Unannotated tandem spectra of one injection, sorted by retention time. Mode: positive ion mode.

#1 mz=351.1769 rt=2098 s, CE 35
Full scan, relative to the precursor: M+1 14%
Product m/z, Relative (%)
248.153, 24
266.109, 100
333.233, 6

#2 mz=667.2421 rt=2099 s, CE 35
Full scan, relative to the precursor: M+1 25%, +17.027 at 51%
Product m/z, Relative (%)
325.356, 11
343.090, 11
354.910, 25
358.355, 7
367.135, 14
379.919, 7
432.106, 5
440.997, 45
456.069, 19
487.445, 6
489.252, 17
491.421, 19
502.434, 26
503.521, 11
505.075, 46
507.850, 24
513.314, 10
519.146, 13
529.350, 7
534.099, 20
571.923, 23
581.970, 9
588.283, 7
622.406, 47
623.536, 10
630.430, 8
632.281, 66
636.341, 5
648.781, 100
649.489, 22

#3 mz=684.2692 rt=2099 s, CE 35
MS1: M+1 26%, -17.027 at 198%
Product m/z, Relative (%)
307.342, 3
324.945, 13
341.021, 6
342.775, 57
487.094, 9
503.528, 7
504.804, 24
551.429, 4
552.537, 4
586.155, 10
608.620, 5
622.546, 4
625.116, 4
634.055, 4
644.615, 9
649.237, 4
666.144, 27
666.828, 100

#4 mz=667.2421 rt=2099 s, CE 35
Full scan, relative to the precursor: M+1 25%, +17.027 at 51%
Product m/z, Relative (%)
234.157, 14
243.060, 20
253.240, 8
290.101, 13
368.311, 16
382.190, 24
418.176, 19
422.186, 19
425.178, 15
430.468, 12
433.207, 11
436.140, 15
462.266, 14
463.230, 15
464.199, 42
470.570, 14
488.187, 42
502.672, 14
505.900, 13
506.564, 26
509.080, 77
521.170, 29
528.998, 34
540.630, 10
548.171, 48
551.386, 12
577.996, 63
579.377, 15
589.251, 13
601.991, 46
623.499, 62
632.645, 26
636.084, 100
644.429, 31
650.310, 12
651.487, 17

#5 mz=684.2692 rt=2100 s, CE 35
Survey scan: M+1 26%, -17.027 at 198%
Product m/z, Relative (%)
285.275, 9
296.255, 6
343.191, 19
361.125, 8
390.315, 9
429.896, 8
451.345, 9
459.443, 8
485.125, 18
492.601, 9
501.193, 6
504.229, 33
505.207, 7
508.395, 30
509.402, 12
511.013, 7
523.380, 51
526.757, 8
533.953, 9
542.228, 13
558.484, 12
569.361, 7
595.464, 11
603.824, 12
615.750, 24
619.057, 16
625.147, 70
627.317, 17
641.367, 8
649.567, 54
662.845, 15
665.885, 16
667.069, 100
667.891, 24
668.649, 8
671.909, 6

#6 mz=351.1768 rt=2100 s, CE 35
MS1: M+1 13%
Product m/z, Relative (%)
248.155, 25
266.106, 100
333.327, 6

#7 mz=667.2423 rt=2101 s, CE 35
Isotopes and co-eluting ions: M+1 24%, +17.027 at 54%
Product m/z, Relative (%)
234.132, 18
236.961, 40
257.064, 12
274.220, 26
284.174, 36
307.363, 27
319.185, 15
332.355, 12
343.039, 100
380.962, 12
384.383, 50
419.375, 41
438.238, 19
455.457, 23
460.327, 14
468.351, 18
484.542, 27
490.282, 27
491.329, 47
492.439, 17
502.001, 23
503.725, 33
504.904, 80
505.510, 19
551.630, 54
562.975, 28
569.195, 21
577.380, 29
601.705, 67
603.354, 25
618.608, 41
621.635, 48
630.641, 21
648.752, 30
649.427, 40
650.080, 35

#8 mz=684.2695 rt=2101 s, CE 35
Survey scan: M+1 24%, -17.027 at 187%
Product m/z, Relative (%)
265.020, 3
324.915, 5
342.892, 48
486.737, 4
503.471, 5
504.595, 23
636.379, 10
666.843, 100

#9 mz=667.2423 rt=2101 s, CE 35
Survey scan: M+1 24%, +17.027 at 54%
Product m/z, Relative (%)
233.049, 12
253.125, 10
274.052, 8
289.267, 16
294.056, 14
315.180, 12
319.165, 9
329.384, 24
357.001, 17
359.146, 23
373.136, 11
420.461, 16
425.208, 12
440.320, 22
458.328, 26
482.911, 17
485.311, 10
492.541, 12
502.301, 25
503.457, 18
506.167, 12
529.568, 8
531.534, 15
539.255, 28
545.243, 8
552.727, 50
553.651, 12
593.129, 14
597.282, 9
602.604, 23
617.929, 33
622.217, 30
632.308, 100
635.587, 41
649.779, 38
658.994, 26

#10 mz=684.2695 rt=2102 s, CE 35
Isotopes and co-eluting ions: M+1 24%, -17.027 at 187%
Product m/z, Relative (%)
223.274, 5
249.141, 5
250.220, 7
284.193, 34
310.963, 7
325.158, 8
328.191, 6
341.115, 6
341.851, 4
342.765, 87
343.700, 5
430.024, 6
445.344, 5
450.731, 5
456.541, 4
459.524, 11
485.478, 7
503.391, 10
505.025, 33
505.973, 15
509.144, 5
520.361, 6
553.758, 10
595.005, 6
601.154, 8
617.203, 6
619.617, 14
622.437, 7
625.267, 27
633.998, 6
641.229, 16
663.679, 5
665.040, 10
666.903, 100
667.906, 32
668.746, 6

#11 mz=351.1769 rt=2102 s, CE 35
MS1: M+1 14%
Product m/z, Relative (%)
248.169, 23
266.070, 100
333.332, 7

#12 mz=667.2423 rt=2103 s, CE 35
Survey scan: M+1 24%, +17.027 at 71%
Product m/z, Relative (%)
195.142, 12
222.902, 18
253.193, 20
254.216, 20
289.154, 17
312.988, 38
322.121, 16
324.849, 14
325.961, 17
332.214, 15
342.851, 27
365.132, 22
377.035, 14
396.982, 21
403.197, 18
419.306, 22
487.589, 12
491.241, 13
497.188, 21
510.198, 22
511.593, 65
517.944, 14
522.640, 11
529.381, 21
537.664, 16
538.300, 34
540.249, 11
544.163, 18
574.193, 26
622.201, 30
630.130, 24
643.717, 17
648.071, 52
649.306, 100
650.306, 11
653.436, 69

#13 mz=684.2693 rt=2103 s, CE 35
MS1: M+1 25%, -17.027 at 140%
Product m/z, Relative (%)
342.820, 68
486.839, 10
504.714, 40
521.390, 3
621.382, 4
624.950, 6
665.820, 18
666.874, 100

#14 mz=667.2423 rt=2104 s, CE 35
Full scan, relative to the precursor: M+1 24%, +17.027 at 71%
Product m/z, Relative (%)
217.147, 5
233.150, 6
276.140, 5
283.033, 6
311.037, 14
319.126, 16
339.912, 7
344.126, 6
354.863, 9
363.909, 9
382.364, 13
439.463, 14
441.527, 20
474.019, 14
482.695, 11
489.577, 5
505.201, 13
506.900, 9
509.564, 6
521.200, 28
535.222, 29
536.155, 13
537.364, 9
539.138, 8
545.170, 15
583.086, 13
593.234, 24
608.293, 10
621.968, 9
624.414, 12
631.079, 19
632.345, 7
635.093, 13
636.148, 21
640.485, 35
650.250, 100

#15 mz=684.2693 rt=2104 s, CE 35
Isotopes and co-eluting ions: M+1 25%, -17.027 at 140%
Product m/z, Relative (%)
218.999, 4
284.327, 11
286.747, 4
324.765, 13
328.175, 8
342.333, 24
342.953, 77
343.872, 9
358.289, 5
389.271, 13
405.417, 4
419.161, 4
430.474, 6
485.271, 4
486.478, 9
489.156, 4
504.393, 6
505.419, 14
515.454, 5
518.323, 10
523.006, 14
529.516, 5
555.275, 7
583.519, 11
609.911, 29
625.067, 31
638.420, 3
651.547, 4
665.979, 8
666.950, 100
667.666, 13
673.803, 39
676.416, 9
678.084, 5

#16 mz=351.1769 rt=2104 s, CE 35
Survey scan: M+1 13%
Product m/z, Relative (%)
248.165, 23
266.105, 100
333.287, 6

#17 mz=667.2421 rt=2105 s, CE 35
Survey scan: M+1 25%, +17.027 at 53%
Product m/z, Relative (%)
225.980, 33
284.107, 14
297.157, 18
307.178, 9
324.781, 22
331.291, 47
343.163, 54
358.441, 8
379.226, 13
389.479, 10
435.226, 17
436.376, 23
450.161, 22
452.145, 14
458.905, 13
462.364, 32
469.479, 19
475.085, 28
487.402, 42
495.311, 14
504.335, 18
505.231, 36
519.516, 14
521.368, 10
535.167, 13
537.234, 16
569.707, 18
578.434, 10
591.131, 8
623.669, 21
642.857, 12
644.841, 31
648.433, 28
649.531, 83
652.137, 63
658.139, 100

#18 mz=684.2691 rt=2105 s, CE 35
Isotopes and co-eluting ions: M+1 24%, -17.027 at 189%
Product m/z, Relative (%)
325.014, 8
342.036, 7
342.824, 71
487.132, 6
497.653, 4
503.599, 4
504.238, 16
504.912, 25
521.382, 7
556.563, 4
593.804, 5
666.150, 32
666.808, 100

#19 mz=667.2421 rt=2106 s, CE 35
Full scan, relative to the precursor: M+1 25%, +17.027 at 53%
Product m/z, Relative (%)
228.192, 24
256.305, 17
265.240, 26
286.249, 7
343.273, 13
344.376, 8
382.081, 20
385.303, 21
404.368, 45
410.411, 9
458.708, 21
469.142, 10
475.401, 73
476.092, 19
502.557, 8
504.204, 12
506.135, 7
511.570, 13
539.423, 52
540.572, 7
553.361, 20
556.269, 27
563.026, 22
592.849, 28
603.258, 50
604.576, 9
608.139, 13
624.789, 32
632.158, 6
636.372, 45
649.089, 27
650.056, 24
650.679, 7
652.848, 25
658.911, 100

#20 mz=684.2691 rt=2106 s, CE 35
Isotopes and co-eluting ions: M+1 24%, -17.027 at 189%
Product m/z, Relative (%)
325.062, 7
328.268, 13
342.962, 81
344.033, 13
351.224, 4
375.328, 6
421.419, 8
429.141, 6
437.400, 11
450.800, 5
477.123, 13
485.423, 4
502.322, 12
502.949, 9
504.454, 35
505.159, 14
509.375, 4
517.652, 5
523.041, 16
535.526, 4
538.277, 4
547.372, 8
548.973, 13
585.410, 8
609.944, 14
612.115, 5
619.580, 19
620.192, 5
625.618, 18
641.300, 16
649.605, 6
654.010, 12
656.627, 7
665.925, 8
666.843, 100
667.612, 61

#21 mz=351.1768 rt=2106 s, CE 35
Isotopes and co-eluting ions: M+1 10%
Product m/z, Relative (%)
248.185, 24
266.079, 100
333.339, 7

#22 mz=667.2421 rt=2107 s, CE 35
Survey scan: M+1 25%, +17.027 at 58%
Product m/z, Relative (%)
197.187, 15
222.982, 17
231.072, 15
236.947, 22
257.293, 38
311.254, 35
325.044, 18
342.789, 39
366.945, 18
396.422, 19
432.206, 13
444.199, 21
483.474, 17
484.382, 24
486.097, 19
487.295, 17
502.460, 25
504.543, 27
505.550, 18
534.570, 14
538.268, 30
543.332, 17
544.266, 32
547.540, 28
601.548, 15
605.350, 21
612.594, 31
613.501, 18
618.225, 14
619.275, 26
622.489, 27
631.624, 18
639.395, 43
648.441, 75
649.309, 100
650.143, 15

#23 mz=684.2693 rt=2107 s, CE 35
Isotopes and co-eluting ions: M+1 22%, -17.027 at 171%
Product m/z, Relative (%)
325.030, 11
342.755, 68
368.293, 4
429.233, 3
486.967, 7
504.129, 10
504.835, 28
507.331, 5
521.150, 4
551.160, 5
629.517, 4
665.334, 18
666.738, 100
667.437, 3

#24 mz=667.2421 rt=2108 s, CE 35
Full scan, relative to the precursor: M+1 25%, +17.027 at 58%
Product m/z, Relative (%)
212.812, 18
228.057, 9
325.861, 12
356.671, 28
370.796, 11
380.846, 28
382.461, 24
389.002, 10
395.094, 10
401.231, 41
413.357, 20
425.192, 18
435.404, 39
447.074, 8
450.373, 44
483.137, 23
487.291, 33
492.206, 8
508.888, 44
520.896, 16
529.580, 29
535.407, 43
538.724, 25
547.483, 27
549.530, 15
552.477, 66
553.587, 21
570.452, 16
573.844, 27
578.407, 26
623.644, 38
639.643, 20
640.376, 33
649.288, 54
650.297, 100
660.058, 23

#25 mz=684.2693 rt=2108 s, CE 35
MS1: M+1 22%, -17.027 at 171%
Product m/z, Relative (%)
222.983, 8
325.059, 5
342.858, 66
375.025, 3
419.351, 5
449.337, 5
472.982, 10
485.548, 9
503.872, 11
505.203, 12
506.115, 3
508.723, 4
517.567, 4
536.526, 3
542.678, 4
562.632, 10
567.486, 5
622.413, 4
625.993, 5
636.770, 5
640.591, 3
641.676, 3
648.134, 4
652.013, 4
662.196, 9
663.422, 11
666.264, 62
667.069, 100
668.084, 20

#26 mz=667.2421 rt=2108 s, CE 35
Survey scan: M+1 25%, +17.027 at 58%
Product m/z, Relative (%)
291.950, 23
317.210, 23
342.103, 26
343.273, 12
366.962, 43
378.205, 13
381.389, 12
391.170, 16
437.215, 30
444.231, 12
449.173, 15
451.156, 20
458.537, 52
489.405, 28
493.190, 28
504.178, 19
506.994, 50
519.118, 41
523.501, 18
524.243, 17
536.088, 22
540.453, 39
548.374, 12
549.371, 34
564.560, 47
597.521, 36
613.356, 15
625.552, 53
629.919, 64
632.257, 23
633.350, 22
636.473, 87
641.543, 17
651.286, 100
653.650, 52
659.687, 84

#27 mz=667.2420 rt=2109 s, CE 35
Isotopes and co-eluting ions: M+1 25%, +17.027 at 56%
Product m/z, Relative (%)
223.079, 12
271.095, 10
302.894, 10
311.066, 11
342.775, 100
375.439, 25
377.286, 21
388.402, 23
407.487, 44
457.008, 16
463.236, 10
463.901, 16
486.310, 28
491.278, 33
497.451, 12
498.167, 19
501.478, 10
504.782, 84
512.443, 31
519.263, 24
523.242, 26
528.523, 31
537.085, 67
537.693, 19
556.992, 21
564.506, 11
577.417, 38
605.621, 28
612.991, 61
618.765, 68
622.543, 43
624.284, 8
646.220, 61
648.611, 58
649.333, 92
657.299, 14

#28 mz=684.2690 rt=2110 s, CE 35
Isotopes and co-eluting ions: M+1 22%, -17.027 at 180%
Product m/z, Relative (%)
288.906, 4
325.287, 7
342.271, 31
343.022, 56
384.425, 3
435.172, 3
459.478, 3
486.864, 11
503.467, 7
504.294, 12
504.940, 37
533.509, 7
583.114, 5
622.605, 6
665.979, 21
666.828, 100
671.615, 5

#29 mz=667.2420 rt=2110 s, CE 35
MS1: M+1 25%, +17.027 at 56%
Product m/z, Relative (%)
235.220, 7
249.013, 6
273.171, 8
285.989, 20
317.025, 7
338.090, 7
346.193, 18
359.102, 7
381.748, 7
403.134, 5
418.510, 12
432.473, 9
439.394, 5
457.003, 22
470.275, 6
487.172, 5
495.305, 10
502.231, 4
505.317, 7
506.427, 6
511.445, 21
524.209, 17
527.251, 12
539.508, 4
546.624, 13
565.311, 6
593.088, 5
620.154, 7
622.886, 12
624.315, 12
625.615, 16
632.678, 7
636.013, 11
638.220, 8
649.330, 36
650.556, 100

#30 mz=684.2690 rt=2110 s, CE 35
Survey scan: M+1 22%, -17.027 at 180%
Product m/z, Relative (%)
224.127, 13
307.091, 8
319.180, 7
325.054, 13
341.828, 7
343.028, 41
346.237, 8
347.253, 7
358.194, 15
385.229, 5
418.229, 5
431.022, 6
446.912, 11
477.083, 9
485.544, 28
504.922, 16
509.248, 7
521.673, 14
522.968, 12
523.674, 9
546.057, 23
550.731, 5
555.313, 6
585.883, 15
592.493, 21
614.980, 10
620.318, 16
621.507, 5
626.696, 13
641.606, 20
650.562, 5
664.267, 4
665.529, 6
666.484, 44
667.115, 100
668.055, 31

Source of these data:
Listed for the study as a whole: Petroselinum crispum, blank sample
Instrument: LTQ-FT (Thermo Fisher Scientific)
Sample: treatment: cultivation shelf grown, 34S labeled; tissue: root; cultivar: Paramount
Title: LC-MS analysis of parsley
